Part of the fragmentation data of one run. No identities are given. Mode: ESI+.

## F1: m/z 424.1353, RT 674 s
80.9950 [5%]
98.9980 [100%]
102.0090 [6%]
122.9800 [19%]
143.0640 [8%]
177.1371 [4%]
195.1420 [4%]
202.0450 [14%]
216.1821 [9%]
241.1371 [6%]
245.1010 [5%]
284.2281 [5%]
284.8390 [4%]
302.2811 [5%]
345.9580 [12%]
352.2550 [10%]
352.7461 [4%]
356.2280 [5%]
373.7830 [5%]
385.0790 [6%]
406.2071 [11%]

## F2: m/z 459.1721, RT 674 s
72.9031 [36%]
90.9890 [21%]
123.1040 [61%]
148.9950 [71%]
167.0211 [62%]
168.0351 [24%]
216.1870 [100%]
221.0580 [49%]
222.0480 [41%]
225.0240 [87%]
226.0550 [82%]
226.9741 [16%]
239.0981 [53%]
240.0460 [56%]
246.1190 [71%]
281.0941 [23%]
295.9240 [18%]
298.9920 [38%]
299.8010 [65%]
300.2220 [24%]
360.1901 [18%]
369.9090 [16%]

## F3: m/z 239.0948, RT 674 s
54.9510 [9%]
56.9980 [24%]
57.9651 [11%]
69.0310 [18%]
72.9550 [16%]
80.9500 [14%]
83.0970 [19%]
87.9810 [9%]
91.0340 [43%]
93.0110 [9%]
95.0900 [16%]
109.1301 [18%]
111.0400 [35%]
121.0991 [21%]
123.0440 [9%]
136.9500 [12%]
158.0351 [12%]
166.0740 [15%]
194.2080 [33%]
196.9840 [10%]
212.0570 [16%]
222.0240 [100%]

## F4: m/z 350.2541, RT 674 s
81.0090 [27%]
84.0900 [19%]
99.0250 [42%]
102.0940 [29%]
109.0490 [15%]
113.0760 [16%]
119.0650 [29%]
123.0400 [54%]
133.0520 [29%]
135.1171 [17%]
143.0610 [33%]
144.9361 [25%]
147.0261 [17%]
148.1531 [15%]
158.9491 [37%]
171.0540 [100%]
200.9641 [21%]
202.0530 [44%]
216.0440 [30%]
229.9010 [16%]
249.9321 [16%]
332.1540 [30%]

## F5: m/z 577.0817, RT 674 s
101.9430 [25%]
104.0571 [100%]
119.0610 [38%]
123.0710 [16%]
133.0330 [42%]
148.8460 [11%]
164.1780 [12%]
202.1050 [31%]
221.0521 [31%]
239.0541 [13%]
284.1641 [37%]
285.1031 [22%]
293.0771 [14%]
315.0890 [11%]
341.0401 [14%]
355.0590 [39%]
376.2800 [17%]
476.8720 [48%]
477.3220 [36%]
485.1960 [22%]
507.5890 [15%]
517.0781 [15%]

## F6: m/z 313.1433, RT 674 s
55.9391 [21%]
56.9690 [25%]
71.0300 [28%]
81.0581 [45%]
90.9631 [62%]
92.0780 [40%]
93.1021 [18%]
97.0860 [20%]
102.0770 [31%]
104.9820 [18%]
121.0571 [44%]
123.0920 [19%]
133.0831 [15%]
139.1300 [53%]
148.9671 [100%]
185.1441 [30%]
187.1320 [32%]
203.0950 [53%]
225.0851 [25%]
226.0300 [69%]
255.0430 [22%]
297.0750 [18%]

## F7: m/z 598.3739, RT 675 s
84.0080 [21%]
102.0320 [56%]
119.1140 [100%]
123.0380 [36%]
129.0960 [25%]
166.0210 [20%]
184.0630 [93%]
202.0761 [44%]
364.3031 [45%]
382.1570 [58%]
413.4791 [20%]
435.0270 [24%]
457.8230 [25%]
458.1601 [38%]
464.2920 [21%]
476.3470 [34%]
484.8840 [19%]
487.3291 [27%]
498.3081 [99%]
531.3690 [20%]
548.3890 [27%]
563.7831 [19%]

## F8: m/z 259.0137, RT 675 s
54.9820 [49%]
56.9791 [74%]
68.9120 [39%]
98.8950 [36%]
100.9110 [50%]
111.0030 [97%]
121.1080 [43%]
123.0840 [43%]
129.0190 [79%]
133.1311 [34%]
135.0831 [48%]
147.1061 [44%]
156.9660 [46%]
158.9621 [72%]
171.0810 [43%]
175.0310 [62%]
189.0621 [55%]
199.1690 [68%]
202.9810 [51%]
213.1520 [76%]
215.1490 [54%]
241.1931 [100%]

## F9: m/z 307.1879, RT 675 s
54.9100 [11%]
56.9980 [8%]
66.9720 [9%]
68.9680 [6%]
73.0140 [27%]
81.0241 [6%]
86.0831 [7%]
88.1011 [7%]
95.0230 [6%]
99.0281 [100%]
102.1171 [6%]
113.0831 [8%]
120.9121 [7%]
122.9730 [14%]
125.0660 [12%]
150.0420 [5%]
164.1790 [11%]
165.0640 [14%]
246.1990 [10%]
260.2640 [8%]
287.8481 [6%]
291.1690 [6%]

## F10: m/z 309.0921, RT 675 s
56.9271 [15%]
58.9591 [100%]
85.0381 [5%]
94.9940 [6%]
109.0910 [8%]
117.1240 [10%]
120.9821 [7%]
123.0080 [50%]
137.0760 [5%]
145.0011 [5%]
163.0351 [6%]
213.0090 [5%]
245.1991 [4%]
249.2070 [8%]
291.1561 [10%]

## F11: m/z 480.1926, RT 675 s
98.9950 [26%]
123.0601 [47%]
151.0580 [38%]
166.9951 [27%]
168.9670 [41%]
202.1970 [26%]
223.9621 [24%]
225.1071 [47%]
225.9400 [27%]
226.9710 [100%]
241.0750 [66%]
285.2201 [34%]
296.9471 [28%]
299.0780 [61%]
299.9650 [47%]
346.3031 [33%]
371.1420 [45%]
373.1530 [45%]
385.2220 [28%]
413.4710 [25%]
421.2070 [60%]
422.4371 [24%]

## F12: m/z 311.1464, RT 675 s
57.0400 [9%]
69.0130 [4%]
73.0691 [20%]
81.0340 [4%]
90.9811 [14%]
111.0690 [5%]
146.9870 [4%]
221.1331 [81%]
225.0271 [46%]
226.9610 [6%]
239.0531 [100%]
251.1451 [9%]
293.0930 [6%]

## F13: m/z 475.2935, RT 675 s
58.0770 [51%]
95.0871 [21%]
100.0070 [57%]
102.0201 [27%]
119.0801 [24%]
123.0580 [68%]
132.9211 [22%]
136.0520 [17%]
140.0360 [39%]
145.0181 [14%]
193.2000 [24%]
202.0991 [17%]
216.0930 [35%]
254.9181 [17%]
284.6930 [21%]
303.1320 [16%]
305.8851 [15%]
352.2281 [14%]
404.0451 [31%]
415.0870 [28%]
439.3230 [100%]
457.2610 [22%]

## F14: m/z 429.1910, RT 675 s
69.0271 [5%]
99.0070 [5%]
119.0670 [55%]
129.0280 [4%]
133.0430 [100%]
358.9500 [11%]

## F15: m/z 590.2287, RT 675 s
88.0980 [11%]
119.0830 [7%]
123.0770 [4%]
142.0370 [100%]
449.4040 [8%]

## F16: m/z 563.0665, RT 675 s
102.0460 [29%]
111.0851 [38%]
148.9511 [100%]
164.9260 [28%]
167.0411 [47%]
184.0420 [36%]
256.1510 [32%]
286.7761 [33%]
298.3720 [43%]
329.0560 [46%]
338.1521 [30%]
348.2250 [34%]
359.3990 [34%]
361.2511 [40%]
398.1711 [30%]
467.1120 [46%]
473.0460 [28%]
474.7960 [46%]
503.1161 [30%]
527.0970 [44%]
544.9510 [94%]
545.3780 [89%]

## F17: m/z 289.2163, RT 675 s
56.9781 [44%]
81.0520 [30%]
85.0610 [38%]
95.1331 [38%]
97.1230 [100%]
99.0130 [74%]
107.0470 [35%]
109.0890 [57%]
121.0421 [63%]
133.0200 [47%]
137.0721 [59%]
145.0591 [30%]
158.9000 [38%]
165.9950 [38%]
187.0421 [36%]
197.0931 [34%]
227.2220 [30%]
229.2261 [31%]
243.2140 [48%]
245.1600 [30%]
270.9460 [58%]
271.2580 [73%]

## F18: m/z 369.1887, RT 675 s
73.0410 [6%]
91.0810 [8%]
149.0011 [94%]
167.0730 [86%]
225.0300 [7%]
226.2030 [4%]
281.0980 [19%]
282.9810 [6%]
298.9770 [100%]
327.1041 [22%]

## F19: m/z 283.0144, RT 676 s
55.0461 [12%]
88.0311 [34%]
119.0870 [5%]
142.0090 [100%]

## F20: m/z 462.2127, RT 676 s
72.9611 [12%]
91.0810 [11%]
133.0410 [8%]
149.0441 [12%]
167.0110 [9%]
341.0341 [18%]
358.4380 [5%]
359.0540 [100%]
429.0810 [30%]

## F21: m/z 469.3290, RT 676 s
81.0251 [16%]
101.9070 [13%]
123.0491 [65%]
123.9291 [12%]
133.0550 [89%]
143.1240 [16%]
202.0320 [25%]
215.9820 [20%]
283.9741 [18%]
284.7170 [18%]
312.7040 [14%]
313.2641 [19%]
319.0551 [100%]
331.1410 [12%]
337.3180 [12%]
341.3370 [17%]
422.1510 [17%]
423.1640 [49%]
433.1271 [20%]
439.1400 [18%]
451.2070 [77%]
452.1381 [89%]

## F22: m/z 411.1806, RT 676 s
95.0630 [12%]
111.0790 [18%]
119.1350 [22%]
121.0260 [31%]
123.1430 [24%]
133.1011 [100%]
140.9930 [12%]
186.8131 [11%]
197.1000 [15%]
230.9480 [20%]
235.2001 [10%]
250.9930 [12%]
273.1490 [17%]
291.1041 [13%]
295.0970 [19%]
317.1160 [14%]
327.0300 [63%]
337.1270 [19%]
350.9131 [13%]
369.1510 [37%]
375.2940 [12%]
393.0981 [21%]

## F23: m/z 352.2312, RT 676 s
57.9910 [11%]
80.9941 [10%]
84.0570 [8%]
99.0220 [100%]
101.0871 [12%]
109.0810 [6%]
123.1630 [26%]
129.0840 [5%]
143.0211 [10%]
145.0591 [8%]
171.1100 [7%]
173.0570 [12%]
184.2110 [7%]
202.0701 [34%]
211.9861 [29%]
216.1430 [5%]
258.1951 [5%]
282.0910 [6%]
285.2450 [6%]
335.2161 [7%]

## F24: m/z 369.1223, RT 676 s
57.0061 [21%]
73.0210 [46%]
91.0431 [69%]
91.9480 [23%]
101.0670 [40%]
102.0471 [21%]
110.9820 [51%]
112.1040 [16%]
129.0560 [66%]
130.0630 [24%]
147.0280 [38%]
148.0381 [17%]
149.9740 [23%]
166.9230 [20%]
168.0051 [21%]
176.0200 [40%]
284.8220 [22%]
285.2061 [21%]
286.0001 [100%]
299.9740 [18%]
302.0100 [36%]
356.1211 [44%]

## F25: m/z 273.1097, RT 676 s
56.9000 [20%]
68.9600 [34%]
81.0121 [26%]
95.1281 [25%]
105.0460 [20%]
109.0220 [29%]
120.9860 [19%]
135.0141 [21%]
137.1101 [30%]
145.0530 [29%]
149.1200 [25%]
171.1071 [24%]
173.0251 [19%]
174.9670 [27%]
196.1180 [23%]
197.0820 [31%]
199.0220 [47%]
212.8270 [21%]
217.1411 [19%]
219.0950 [19%]
245.0851 [32%]
255.1570 [100%]

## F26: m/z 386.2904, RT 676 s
72.9991 [27%]
73.9140 [13%]
91.0981 [27%]
149.0770 [26%]
150.0240 [13%]
166.9850 [23%]
168.0240 [10%]
220.9890 [25%]
222.1040 [38%]
225.0050 [82%]
226.0300 [100%]
226.9960 [20%]
228.0330 [23%]
239.0710 [40%]
240.0000 [54%]
245.1260 [5%]
282.0230 [7%]
295.1601 [7%]
296.0500 [16%]
298.9471 [13%]
300.0551 [28%]
327.1740 [5%]

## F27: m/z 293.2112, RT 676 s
56.9860 [15%]
71.0340 [8%]
81.0251 [15%]
83.0330 [8%]
101.0730 [100%]
102.0181 [16%]
109.0780 [13%]
111.1100 [8%]
123.0670 [39%]
134.9720 [8%]
143.0000 [9%]
145.0430 [15%]
149.1081 [16%]
193.1390 [13%]
201.8621 [14%]
202.1910 [16%]
209.0800 [11%]
219.0890 [9%]
233.1000 [9%]
234.9991 [10%]
237.0851 [15%]
275.1060 [22%]

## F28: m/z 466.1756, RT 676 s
337.0310 [17%]
393.1241 [100%]
449.1820 [15%]

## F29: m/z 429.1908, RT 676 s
68.9721 [11%]
81.0570 [6%]
111.1260 [4%]
119.1220 [59%]
120.0210 [28%]
123.0920 [10%]
129.0170 [4%]
133.0611 [100%]
134.0741 [59%]
135.0280 [6%]
216.0900 [38%]
359.9890 [11%]

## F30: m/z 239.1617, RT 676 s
54.9540 [7%]
56.9100 [22%]
69.0320 [7%]
72.9570 [37%]
81.0570 [10%]
83.0860 [9%]
85.0580 [7%]
89.0940 [19%]
91.0061 [42%]
104.9451 [22%]
109.1380 [11%]
118.9630 [8%]
121.0021 [9%]
123.0100 [21%]
133.0600 [13%]
137.1410 [12%]
148.9391 [7%]
165.0860 [10%]
166.9880 [8%]
179.0570 [14%]
183.1060 [10%]
221.1371 [100%]

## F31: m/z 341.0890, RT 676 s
72.9860 [59%]
91.0281 [51%]
95.0900 [4%]
99.0230 [37%]
133.0860 [15%]
165.0670 [7%]
176.9610 [100%]
208.8990 [4%]
323.1740 [6%]
325.0490 [24%]

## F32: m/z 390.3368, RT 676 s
84.9930 [10%]
86.0340 [11%]
94.9860 [8%]
97.0080 [7%]
102.1150 [15%]
103.0180 [10%]
111.0610 [8%]
121.0360 [8%]
123.1390 [18%]
166.9620 [7%]
184.0841 [8%]
187.1190 [8%]
194.2070 [44%]
202.2270 [9%]
233.1711 [8%]
249.9720 [7%]
285.0840 [11%]
290.3450 [100%]
355.0610 [9%]
355.3820 [11%]
372.1870 [12%]
373.1850 [8%]

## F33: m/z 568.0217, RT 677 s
84.0931 [42%]
113.0120 [31%]
123.0431 [54%]
166.0670 [28%]
184.0481 [44%]
196.9440 [47%]
201.9930 [58%]
297.7370 [30%]
322.8881 [32%]
412.0290 [32%]
426.1580 [41%]
426.8440 [50%]
467.8540 [34%]
468.4071 [35%]
485.4720 [38%]
490.1681 [33%]
495.7460 [37%]
503.8251 [29%]
508.8670 [28%]
526.7601 [100%]
532.9750 [47%]
533.3070 [41%]

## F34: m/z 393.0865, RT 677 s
56.9841 [8%]
83.0841 [21%]
337.0270 [100%]

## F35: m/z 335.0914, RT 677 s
57.0270 [8%]
70.9630 [6%]
81.0481 [7%]
84.0700 [7%]
85.0951 [12%]
90.9760 [7%]
102.0840 [20%]
120.9891 [100%]
123.0610 [14%]
143.0530 [7%]
144.9670 [10%]
148.9821 [37%]
184.0410 [6%]
191.0731 [6%]
202.0390 [19%]
203.2041 [9%]
219.0081 [7%]
241.0460 [74%]
246.9901 [6%]
285.1700 [17%]
289.1561 [13%]
317.0641 [19%]

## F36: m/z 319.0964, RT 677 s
56.9711 [8%]
82.9941 [11%]
95.0360 [21%]
98.9300 [100%]
109.0731 [12%]
121.0190 [92%]
123.1050 [25%]
143.0320 [8%]
144.8851 [8%]
149.0570 [12%]
153.0710 [8%]
191.1621 [12%]
197.0681 [10%]
202.1001 [14%]
209.1081 [10%]
215.2270 [11%]
225.0750 [85%]
245.1181 [13%]
256.1721 [8%]
258.9590 [17%]
273.2041 [23%]
301.0660 [23%]

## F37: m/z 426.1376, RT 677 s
56.9161 [8%]
71.0301 [14%]
121.1220 [13%]
133.1351 [5%]
139.0990 [28%]
185.0771 [26%]
203.1010 [100%]

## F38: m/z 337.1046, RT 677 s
55.0080 [5%]
64.9211 [10%]
81.0181 [7%]
83.0441 [100%]
86.9700 [6%]
98.9000 [5%]
123.0560 [7%]
141.0391 [5%]
143.0461 [4%]
151.0970 [12%]
158.8940 [6%]
162.9890 [15%]
169.0460 [5%]
174.9840 [7%]
181.1091 [7%]
211.0041 [5%]
221.0320 [7%]
227.0800 [12%]
239.1220 [5%]
277.1570 [11%]
291.1981 [7%]
319.0421 [5%]

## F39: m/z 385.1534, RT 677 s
56.9521 [19%]
81.0361 [28%]
101.0240 [20%]
111.1141 [68%]
123.1020 [65%]
129.0461 [100%]
143.0771 [39%]
144.9740 [24%]
147.0280 [40%]
149.0230 [16%]
167.0670 [14%]
184.2090 [38%]
202.0260 [85%]
216.1030 [34%]
225.9470 [29%]
227.0190 [45%]
228.0880 [21%]
241.1540 [16%]
242.1091 [25%]
285.1910 [14%]
301.9861 [16%]
354.9701 [20%]

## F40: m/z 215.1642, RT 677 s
54.9711 [21%]
57.0180 [93%]
69.0141 [12%]
81.1120 [11%]
91.1000 [12%]
95.0471 [72%]
96.9400 [10%]
99.0100 [19%]
100.0690 [32%]
100.9910 [9%]
105.0150 [15%]
109.0980 [9%]
111.0760 [12%]
121.0461 [96%]
123.0800 [20%]
127.1551 [9%]
128.0170 [17%]
145.0511 [13%]
159.0200 [100%]
173.0900 [22%]
179.9980 [33%]
197.1040 [12%]

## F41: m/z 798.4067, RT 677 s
80.9160 [7%]
119.0220 [21%]
123.1461 [31%]
145.1170 [11%]
150.8981 [11%]
201.9240 [22%]
202.2560 [20%]
239.9880 [7%]
271.3180 [11%]
284.3270 [8%]
320.9100 [11%]
439.8170 [15%]
510.4471 [7%]
558.0291 [19%]
558.4020 [12%]
566.8110 [12%]
598.3330 [100%]
600.4391 [10%]
675.9800 [9%]
680.3440 [12%]
694.2141 [8%]
780.0430 [14%]

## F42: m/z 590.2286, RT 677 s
73.0600 [9%]
84.0840 [8%]
119.0050 [17%]
122.9491 [16%]
132.9780 [24%]
142.0780 [100%]
143.0180 [34%]
148.9861 [11%]
196.9021 [18%]
213.0561 [11%]
238.9580 [24%]
285.0840 [8%]
311.1810 [13%]
351.2211 [10%]
370.3631 [9%]
403.1380 [8%]
432.7631 [8%]
501.0020 [11%]
531.0391 [12%]
573.1910 [13%]
573.7310 [8%]
574.3071 [9%]

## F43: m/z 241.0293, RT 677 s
56.0040 [24%]
57.0300 [56%]
68.9750 [18%]
70.9481 [28%]
81.0800 [73%]
83.0150 [29%]
85.9970 [48%]
88.0590 [100%]
94.9511 [20%]
109.0010 [20%]
113.9340 [27%]
126.0611 [26%]
153.8550 [18%]
158.0020 [30%]
159.9140 [42%]
169.0290 [22%]
182.1931 [29%]
186.2200 [16%]
196.0821 [29%]
200.0230 [20%]
215.9841 [21%]
224.1390 [46%]

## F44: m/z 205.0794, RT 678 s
149.0390 [10%]
162.9581 [7%]
163.9651 [100%]

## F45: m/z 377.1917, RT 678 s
54.9170 [42%]
55.9621 [91%]
57.0470 [28%]
81.0571 [25%]
82.9780 [50%]
84.0091 [80%]
86.0440 [31%]
98.9830 [18%]
102.0511 [23%]
107.0391 [42%]
112.0700 [23%]
115.0820 [50%]
123.1530 [100%]
124.1520 [23%]
125.1261 [76%]
139.1011 [19%]
140.1691 [20%]
184.0630 [31%]
317.0461 [19%]
331.1020 [25%]
335.1520 [100%]
359.2090 [41%]

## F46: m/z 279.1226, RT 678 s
57.0001 [15%]
87.0021 [4%]
148.9261 [100%]
218.9570 [5%]

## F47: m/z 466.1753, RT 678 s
123.1390 [8%]
181.9720 [8%]
337.0831 [16%]
338.0020 [13%]
355.2370 [4%]
393.2021 [24%]
394.0700 [100%]
407.2520 [7%]
411.2530 [7%]
449.3330 [5%]
450.2000 [24%]

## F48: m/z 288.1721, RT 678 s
57.0351 [28%]
80.9301 [9%]
83.0290 [9%]
85.0161 [12%]
86.0110 [15%]
99.0791 [12%]
123.0820 [19%]
141.0301 [10%]
142.9121 [9%]
149.0270 [11%]
153.1210 [9%]
159.0681 [100%]
169.0650 [11%]
190.1490 [8%]
197.0111 [20%]
201.1661 [11%]
201.9601 [15%]
203.0921 [35%]
215.0750 [96%]
225.0861 [13%]
232.1010 [9%]
271.0961 [20%]

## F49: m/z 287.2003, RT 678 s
56.9530 [7%]
69.0020 [18%]
72.9860 [7%]
81.0791 [7%]
82.9880 [8%]
95.0730 [7%]
97.0530 [8%]
99.0291 [31%]
109.0670 [9%]
111.0861 [10%]
113.0381 [9%]
134.9230 [13%]
135.9771 [12%]
142.9841 [11%]
159.1111 [9%]
170.8910 [6%]
171.9070 [7%]
201.1720 [46%]
202.0790 [100%]
203.1541 [7%]
226.9720 [7%]
269.2440 [23%]

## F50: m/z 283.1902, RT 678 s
54.9460 [12%]
88.0950 [42%]
142.0511 [100%]

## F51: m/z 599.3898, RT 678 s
80.9451 [11%]
84.0630 [27%]
102.0160 [52%]
123.0280 [30%]
133.1160 [15%]
166.1380 [15%]
184.1720 [74%]
216.0920 [100%]
260.0901 [12%]
285.1580 [14%]
298.1680 [85%]
302.2200 [27%]
311.0920 [12%]
348.0451 [14%]
376.8440 [13%]
385.2231 [45%]
441.3220 [12%]
451.1430 [12%]
466.9280 [11%]
480.2231 [15%]
499.3590 [39%]
566.4891 [10%]

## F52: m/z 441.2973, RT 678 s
98.9660 [100%]
123.0540 [10%]
352.1761 [39%]

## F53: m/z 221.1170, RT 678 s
56.9590 [6%]
73.0251 [100%]
74.0070 [52%]
74.9690 [11%]
87.0080 [6%]
91.0100 [94%]
92.0320 [59%]
95.1200 [11%]
96.0920 [5%]
106.0130 [8%]
137.1570 [7%]
138.0410 [8%]
162.0550 [8%]
165.0600 [5%]
165.9671 [7%]
176.0620 [4%]
180.0670 [19%]
194.0501 [6%]
204.0731 [27%]

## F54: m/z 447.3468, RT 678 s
69.0140 [4%]
119.0220 [12%]
128.9700 [5%]
133.0480 [100%]
134.0700 [21%]
135.0470 [10%]
148.9840 [8%]
151.0311 [8%]
279.1390 [11%]
297.1350 [32%]

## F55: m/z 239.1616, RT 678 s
44.9280 [12%]
56.9251 [16%]
57.9221 [13%]
72.9690 [26%]
74.0271 [19%]
81.0760 [11%]
89.0250 [16%]
91.1151 [35%]
91.9990 [21%]
95.0820 [12%]
98.9781 [11%]
100.1190 [16%]
110.9680 [19%]
120.0521 [12%]
123.1351 [10%]
130.1600 [24%]
133.1380 [10%]
138.1480 [17%]
194.1820 [25%]
195.0711 [14%]
212.2400 [21%]
222.1320 [100%]

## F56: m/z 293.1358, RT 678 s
56.9240 [11%]
59.0051 [15%]
69.0291 [9%]
81.0280 [14%]
84.9601 [8%]
100.9730 [100%]
102.0880 [17%]
104.9610 [8%]
107.1380 [8%]
110.9990 [8%]
123.0841 [44%]
144.9521 [12%]
148.9041 [15%]
191.0230 [8%]
193.1480 [15%]
202.1450 [19%]
217.1491 [10%]
219.1590 [9%]
223.0040 [10%]
237.2790 [8%]
275.1080 [11%]
293.1390 [98%]

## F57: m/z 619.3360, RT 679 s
100.0190 [21%]
123.1080 [24%]
149.0130 [18%]
202.0831 [73%]
260.8451 [29%]
300.9481 [18%]
308.8860 [21%]
311.1770 [21%]
377.9850 [31%]
383.2151 [54%]
410.4880 [18%]
419.3290 [76%]
444.0980 [21%]
470.8010 [19%]
493.1200 [18%]
493.7350 [26%]
504.8880 [19%]
533.7560 [25%]
561.3480 [26%]
573.1771 [29%]
583.3320 [100%]
584.2321 [38%]

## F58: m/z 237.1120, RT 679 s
57.0620 [100%]
58.9780 [76%]
69.0090 [43%]
81.0840 [52%]
83.0161 [60%]
91.0280 [54%]
95.0411 [92%]
107.1090 [50%]
109.0611 [78%]
121.1510 [68%]
124.9491 [42%]
135.0311 [45%]
141.0001 [50%]
148.9060 [61%]
159.0390 [55%]
163.0460 [47%]
179.0620 [59%]
180.9810 [56%]
191.0680 [46%]
209.1711 [58%]
219.1470 [94%]
220.0181 [72%]

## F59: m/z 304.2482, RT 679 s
54.9830 [7%]
56.9310 [5%]
69.0611 [47%]
70.9530 [5%]
81.0681 [7%]
83.1060 [6%]
96.9510 [7%]
98.9980 [19%]
106.9180 [8%]
111.0920 [100%]
113.0160 [63%]
121.9430 [5%]
199.1511 [5%]
202.0360 [6%]
212.1211 [8%]
215.0390 [9%]
258.0170 [7%]
286.1111 [5%]

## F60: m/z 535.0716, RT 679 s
62.0080 [100%]
202.0481 [4%]
220.9730 [6%]
223.1051 [8%]
225.0891 [8%]
239.0011 [11%]
241.1850 [7%]
250.1410 [4%]
301.0760 [6%]
334.8300 [5%]
439.8210 [14%]
517.9380 [21%]

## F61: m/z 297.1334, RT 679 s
56.9640 [5%]
68.9860 [6%]
80.9430 [5%]
82.9940 [6%]
133.0621 [77%]
134.0320 [100%]
164.9531 [11%]
166.0540 [9%]
226.9421 [7%]
227.9740 [19%]
283.8980 [4%]

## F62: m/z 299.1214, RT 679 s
57.0400 [7%]
69.0120 [5%]
80.9961 [4%]
83.0480 [4%]
117.1001 [9%]
133.0330 [10%]
134.1280 [5%]
162.9790 [6%]
164.9601 [15%]
195.0790 [11%]
281.1270 [100%]
283.0140 [12%]

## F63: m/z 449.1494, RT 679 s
99.0461 [9%]
119.0900 [4%]
123.1640 [5%]
133.0420 [9%]
210.9890 [4%]
321.1550 [5%]
337.0000 [33%]
337.8810 [28%]
338.2411 [19%]
339.3240 [4%]
393.0490 [25%]
394.0891 [100%]
414.3240 [15%]

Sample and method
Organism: Homo sapiens
Instrument: Orbitrap Eclipse
Study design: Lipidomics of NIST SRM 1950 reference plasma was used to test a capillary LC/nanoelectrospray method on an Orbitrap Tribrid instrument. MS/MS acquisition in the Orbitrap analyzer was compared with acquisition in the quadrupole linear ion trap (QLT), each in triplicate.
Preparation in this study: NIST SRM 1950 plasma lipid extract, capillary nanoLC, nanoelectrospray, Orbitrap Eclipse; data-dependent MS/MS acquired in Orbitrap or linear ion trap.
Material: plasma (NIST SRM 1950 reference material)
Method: MS/MS in quadrupole linear ion trap
Data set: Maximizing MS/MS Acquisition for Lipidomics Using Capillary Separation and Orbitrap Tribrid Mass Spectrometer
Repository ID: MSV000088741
